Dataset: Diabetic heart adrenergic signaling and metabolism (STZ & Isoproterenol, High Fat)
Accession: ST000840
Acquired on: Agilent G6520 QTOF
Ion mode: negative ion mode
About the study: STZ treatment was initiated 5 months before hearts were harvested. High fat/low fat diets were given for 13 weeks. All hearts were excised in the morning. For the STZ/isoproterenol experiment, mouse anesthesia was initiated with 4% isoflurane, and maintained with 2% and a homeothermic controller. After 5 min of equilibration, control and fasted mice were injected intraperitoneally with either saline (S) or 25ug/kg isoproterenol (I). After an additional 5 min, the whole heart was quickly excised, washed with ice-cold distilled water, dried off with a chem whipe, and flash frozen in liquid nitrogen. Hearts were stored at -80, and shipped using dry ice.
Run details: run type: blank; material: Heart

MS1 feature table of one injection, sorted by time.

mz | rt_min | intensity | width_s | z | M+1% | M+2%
589.167 | 28.29 | 6.8e2 | 24 | - | - | -
298.913 | 28.29 | 5.3e2 | 18 | - | - | -
292.892 | 28.31 | 1.1e3 | 64 | - | - | -
1159.998 | 28.31 | 8.1e2 | 12 | - | - | -
489.283 | 28.31 | 5.7e2 | 26 | - | - | -
407.276 | 28.33 | 1.1e3 | 8 | - | - | -
274.879 | 28.33 | 7.1e2 | 8 | - | - | -
473.285 | 28.33 | 5.2e2 | 7 | - | - | -
380.906 | 28.34 | 7.1e2 | 14 | - | - | -
156.947 | 28.34 | 6.9e2 | 23 | - | - | -
369.241 | 28.34 | 6.8e2 | 19 | - | - | -
432.261 | 28.34 | 6.2e2 | 14 | - | - | -
280.984 | 28.34 | 5.9e2 | 19 | - | - | -
330.289 | 28.36 | 9.9e2 | 21 | - | - | -
333.268 | 28.36 | 8.6e2 | 26 | - | - | -
247.047 | 28.36 | 7.2e2 | 18 | - | - | -
393.285 | 28.36 | 5.6e2 | 15 | - | - | -
197.958 | 28.36 | 5.5e2 | 54 | - | - | -
330.918 | 28.38 | 1.1e3 | 25 | - | - | -
177.041 | 28.38 | 7.2e2 | 39 | - | - | -
358.880 | 28.38 | 5.5e2 | 52 | - | - | -
639.206 | 28.39 | 8.6e2 | 21 | - | - | -
333.273 | 28.39 | 8.6e2 | 19 | - | - | -
171.138 | 28.39 | 7.6e2 | 19 | - | - | -
693.974 | 28.39 | 7.4e2 | 159 | - | - | -
679.159 | 28.41 | 1.2e3 | 21 | - | - | -
120.036 | 28.41 | 7.0e2 | 14 | - | - | -
157.123 | 28.41 | 6.9e2 | 19 | - | - | -
602.237 | 28.43 | 6.3e2 | 20 | - | - | -
271.103 | 28.43 | 6.2e2 | 30 | - | - | -
289.059 | 28.44 | 9.9e2 | 38 | - | - | -
337.900 | 28.44 | 8.5e2 | 56 | - | - | -
313.906 | 28.44 | 5.2e2 | 26 | - | - | -
260.920 | 28.46 | 1.1e3 | 87 | - | - | -
996.016 | 28.46 | 6.0e2 | 6 | - | - | -
313.252 | 28.46 | 5.2e2 | 7 | - | - | -
1010.004 | 28.48 | 7.2e2 | 83 | - | - | -
433.291 | 28.48 | 7.1e2 | 7 | - | - | -
445.229 | 28.48 | 5.7e2 | 11 | - | - | -
409.250 | 28.48 | 5.4e2 | 16 | - | - | -
280.905 | 28.49 | 7.5e2 | 49 | - | - | -
311.912 | 28.49 | 5.9e2 | 14 | - | - | -
442.136 | 28.49 | 5.5e2 | 26 | - | - | -
447.275 | 28.49 | 5.4e2 | 7 | - | - | -
256.239 | 28.51 | 8.3e2 | 16 | - | - | -
465.293 | 28.51 | 5.5e2 | 12 | - | - | -
247.053 | 28.52 | 7.8e2 | 9 | - | - | -
177.046 | 28.52 | 6.0e2 | 6 | - | - | -
287.913 | 28.52 | 5.5e2 | 39 | - | - | -
433.295 | 28.54 | 1.0e3 | 24 | - | - | -
157.123 | 28.54 | 7.7e2 | 15 | - | - | -
136.892 | 28.56 | 7.2e2 | 45 | - | - | -
393.283 | 28.56 | 5.7e2 | 6 | - | - | -
461.284 | 28.57 | 6.4e2 | 18 | - | - | -
996.011 | 28.57 | 5.8e2 | 133 | - | - | -
711.942 | 28.59 | 7.8e2 | 137 | - | - | -
318.884 | 28.62 | 7.9e2 | 42 | - | - | -
661.206 | 28.62 | 5.8e2 | 21 | - | - | -
195.909 | 28.64 | 9.7e2 | 11 | - | - | -
318.150 | 28.64 | 5.8e2 | 24 | - | - | -
314.905 | 28.66 | 9.1e2 | 32 | - | - | -
380.978 | 28.66 | 8.5e2 | 26 | - | - | -
1161.991 | 28.66 | 5.8e2 | 43 | - | - | -
440.874 | 28.71 | 6.1e2 | 22 | - | - | -
660.202 | 28.72 | 1.0e3 | 37 | 1 | 35 | -
335.902 | 28.72 | 9.2e2 | 57 | - | - | -
256.237 | 28.74 | 9.7e2 | 17 | - | - | -
599.229 | 28.74 | 7.5e2 | 7 | - | - | -
180.992 | 28.74 | 5.6e2 | 9 | - | - | -
120.038 | 28.76 | 7.3e2 | 8 | - | - | -
214.914 | 28.77 | 8.5e2 | 89 | - | - | -
230.986 | 28.77 | 5.8e2 | 11 | - | - | -
276.931 | 28.77 | 5.8e2 | 10 | - | - | -
171.139 | 28.81 | 7.2e2 | 25 | - | - | -
111.003 | 28.81 | 6.1e2 | 15 | - | - | -
695.182 | 28.81 | 5.6e2 | 27 | - | - | -
249.035 | 28.81 | 5.5e2 | 7 | - | - | -
298.912 | 28.81 | 5.4e2 | 35 | - | - | -
380.975 | 28.82 | 9.0e2 | 18 | - | - | -
285.100 | 28.82 | 8.5e2 | 43 | - | - | -
447.275 | 28.82 | 6.0e2 | 19 | - | - | -
284.270 | 28.84 | 8.0e2 | 23 | - | - | -
793.314 | 28.84 | 6.4e2 | 19 | - | - | -
487.281 | 28.84 | 5.8e2 | 16 | - | - | -
291.096 | 28.84 | 5.2e2 | 15 | - | - | -
280.981 | 28.86 | 5.9e2 | 8 | - | - | -
138.941 | 28.87 | 5.4e2 | 25 | - | - | -
275.107 | 28.89 | 1.0e3 | 144 | - | - | -
515.287 | 28.89 | 5.3e2 | 11 | - | - | -
406.161 | 28.91 | 9.1e2 | 24 | - | - | -
197.808 | 28.92 | 6.6e2 | 16 | - | - | -
313.909 | 28.94 | 5.6e2 | 32 | - | - | -
984.998 | 28.94 | 5.5e2 | 55 | - | - | -
449.289 | 28.94 | 5.1e2 | 10 | - | - | -
465.126 | 28.96 | 1.1e3 | 32 | - | - | -
481.252 | 28.96 | 5.3e2 | 10 | - | - | -
233.044 | 28.97 | 8.9e2 | 27 | - | - | -
177.042 | 28.99 | 8.1e2 | 35 | - | - | -
443.137 | 28.99 | 8.0e2 | 5 | - | - | -
260.920 | 29.01 | 1.1e3 | 30 | - | - | -
